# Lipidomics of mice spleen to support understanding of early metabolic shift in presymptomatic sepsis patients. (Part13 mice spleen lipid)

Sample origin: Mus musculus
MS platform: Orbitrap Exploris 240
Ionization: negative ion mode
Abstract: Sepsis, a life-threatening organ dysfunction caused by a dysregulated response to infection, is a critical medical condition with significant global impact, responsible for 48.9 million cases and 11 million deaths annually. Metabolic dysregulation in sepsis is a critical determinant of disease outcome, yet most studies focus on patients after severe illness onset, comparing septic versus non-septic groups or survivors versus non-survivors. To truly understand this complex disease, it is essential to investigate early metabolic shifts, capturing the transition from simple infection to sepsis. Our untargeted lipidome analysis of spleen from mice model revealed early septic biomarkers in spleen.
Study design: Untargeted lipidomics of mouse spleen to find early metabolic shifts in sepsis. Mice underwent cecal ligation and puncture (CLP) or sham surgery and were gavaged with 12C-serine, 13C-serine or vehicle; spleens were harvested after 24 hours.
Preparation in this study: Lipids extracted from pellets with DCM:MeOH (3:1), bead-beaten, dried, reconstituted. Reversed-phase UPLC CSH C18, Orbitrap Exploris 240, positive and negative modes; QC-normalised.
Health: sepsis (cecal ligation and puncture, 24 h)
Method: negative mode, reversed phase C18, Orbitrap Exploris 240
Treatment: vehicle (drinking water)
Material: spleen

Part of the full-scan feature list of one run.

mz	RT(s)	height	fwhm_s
217.866	116	1.9e5	31
636.349	116	1.6e5	5
502.137	116	1.2e5	31
255.822	116	1.9e5	31
698.320	116	1.2e5	7
257.819	117	1.8e5	31
261.892	117	1.2e5	29
577.085	118	5.7e5	6
596.009	118	4.4e5	6
585.981	118	2.1e5	5
606.038	118	1.9e5	6
232.764	119	1.2e5	44
667.115	120	3.4e5	7
201.071	120	1.6e5	5
594.377	120	1.2e5	5
701.086	120	8.6e5	5
203.087	120	7.5e5	5
695.976	120	7.3e5	5
683.004	120	7.1e5	6
668.032	120	5.7e5	6
719.091	120	5.3e5	5
695.109	120	4.8e5	5
664.061	120	3.9e5	5
371.066	120	3.1e5	4
678.062	120	2.8e5	6
1159.168	120	2.0e5	3
694.110	120	1.8e5	5
706.012	120	1.4e5	6
606.140	120	1.3e5	4
666.119	120	1.2e5	5
625.030	120	1.1e5	3
297.047	121	8.2e5	5
607.136	121	5.3e5	4
561.131	121	5.2e5	4
730.039	121	4.9e5	5
625.105	121	4.5e5	5
658.003	121	3.8e5	7
623.109	121	3.7e5	5
575.107	121	3.7e5	4
203.074	121	3.3e5	5
